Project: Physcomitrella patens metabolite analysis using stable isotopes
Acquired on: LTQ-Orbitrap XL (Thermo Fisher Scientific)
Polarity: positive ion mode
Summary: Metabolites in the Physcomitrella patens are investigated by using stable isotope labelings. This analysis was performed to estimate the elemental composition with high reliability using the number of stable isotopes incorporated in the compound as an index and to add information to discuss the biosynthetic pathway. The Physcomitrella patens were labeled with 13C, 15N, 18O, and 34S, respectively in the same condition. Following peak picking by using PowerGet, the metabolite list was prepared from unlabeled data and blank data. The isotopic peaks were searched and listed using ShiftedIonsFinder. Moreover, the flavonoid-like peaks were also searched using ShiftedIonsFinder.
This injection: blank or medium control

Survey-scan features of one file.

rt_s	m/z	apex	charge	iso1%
3364	675.487	8.1e3	-	-
3364	604.478	8.0e3	-	-
3364	554.478	8.0e3	-	-
3364	571.504	6.5e3	-	-
3364	622.379	6.2e3	-	-
3364	350.217	6.0e3	-	-
3364	588.411	5.8e3	-	-
3367	480.426	1.7e4	-	-
3367	820.541	1.1e4	-	-
3367	362.217	9.0e3	-	-
3367	680.618	8.7e3	-	-
3367	534.400	8.6e3	-	-
3367	722.491	7.7e3	-	-
3367	520.493	7.2e3	-	-
3367	654.566	6.5e3	-	-
3369	506.333	1.8e4	-	-
3369	512.431	1.5e4	-	-
3369	546.400	1.2e4	-	-
3369	705.562	1.2e4	-	-
3369	480.404	1.1e4	-	-
3369	478.264	7.5e3	-	-
3369	572.415	6.7e3	-	-
3369	502.301	6.5e3	-	-
3369	485.403	6.5e3	-	-
3369	498.451	6.2e3	-	-
3369	580.333	5.9e3	-	-
3369	650.374	5.8e3	-	-
3372	532.355	1.3e4	-	-
3372	969.512	7.1e3	-	-
3372	508.348	7.0e3	-	-
3372	558.348	5.7e3	-	-
3372	806.475	5.6e3	-	-
3372	465.288	5.6e3	-	-
3374	483.299	7.0e3	-	-
3374	618.494	6.6e3	-	-
3374	434.238	6.3e3	-	-
3374	590.462	5.5e3	-	-
3377	486.415	1.1e4	-	-
3377	459.415	9.0e3	-	-
3377	762.573	8.2e3	-	-
